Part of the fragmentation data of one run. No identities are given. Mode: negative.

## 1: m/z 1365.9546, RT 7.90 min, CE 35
Big peaks	440.0430,503.0412,503.1616,503.2196,519.4726,552.4443,611.3773,649.3514,686.8033,735.1282,738.8294,739.6372,757.4099,850.1342
Mid-size peaks	543.4624,606.4283,650.1306,733.7487

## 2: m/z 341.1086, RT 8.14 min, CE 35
Big peaks	295.1034,315.7396
Mid-size peaks	83.0773,87.0982,142.8361,142.8409,185.1128,199.1007,210.2678

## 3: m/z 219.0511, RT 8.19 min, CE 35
Big peaks	64.0431,71.9197,73.0790,93.0933,96.9901,96.9943,139.0668,153.1894,176.9658,179.9825,179.9912,184.7833,188.9517,201.9361,202.0016
Mid-size peaks	54.9149,72.8905,73.0710

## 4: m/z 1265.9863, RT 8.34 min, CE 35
Big peaks	429.7356,429.7768,442.0569,515.8420,515.9503,572.7334,595.4937,613.4114,613.6713,649.5985,693.3890,764.4449,921.1345,947.1296,948.6577,980.1552,1202.0026,1244.5719

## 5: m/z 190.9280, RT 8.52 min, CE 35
Big peaks	146.9386
Small peaks	52.9459,53.0432,60.0461,66.0405,85.9135,121.0403,124.1586,134.8885,137.0419,137.0456,139.0034,157.0648,173.0457,173.0721

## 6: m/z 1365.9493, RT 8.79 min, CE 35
Big peaks	381.1239,416.3829,449.2508,449.3482,464.1784,464.3162,529.3978,552.0366,552.2116,581.3449,959.4648,959.8838,1225.3130,1225.9738

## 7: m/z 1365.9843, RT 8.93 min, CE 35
Big peaks	409.0304,409.2174,516.4047,607.7057,656.2370,656.3716,736.5412,1226.8883,1227.8650
Mid-size peaks	409.1608,526.0771,540.7735

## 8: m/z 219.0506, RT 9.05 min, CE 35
Big peaks	63.9845,77.0479,93.0243,93.8671,93.8754,93.8801,112.1421,116.0972,133.0107,133.0224,135.8679,144.0277,148.0730,170.1131,187.1543,201.1597,205.9413,213.9374

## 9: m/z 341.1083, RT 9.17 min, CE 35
Big peaks	92.9877,100.9306,101.1322,117.0159,216.8104,220.7676,253.9140,257.9183,315.7203,315.7395,334.8552
Mid-size peaks	92.9820,118.0474,118.0506,133.1714,211.9132,216.7925,220.7520

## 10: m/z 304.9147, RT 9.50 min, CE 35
Big peaks	174.9561
Small peaks	260.9155,260.9269,276.9188

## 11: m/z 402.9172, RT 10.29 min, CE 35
Big peaks	288.9363

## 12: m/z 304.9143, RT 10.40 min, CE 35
Big peaks	174.9561,260.9180
Mid-size peaks	276.9198
Small peaks	95.0791,214.7477,217.0390,230.9076,256.1449,256.1810,279.1768,302.0296

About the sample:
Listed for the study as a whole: Petroselinum crispum, blank sample
Instrument: LTQ-FT (Thermo Fisher Scientific)
Sample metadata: cultivar: Paramount; organism: Petroselinum crispum; treatment: greenhouse grown, 34S labeled
Data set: LC-MS analysis of parsley
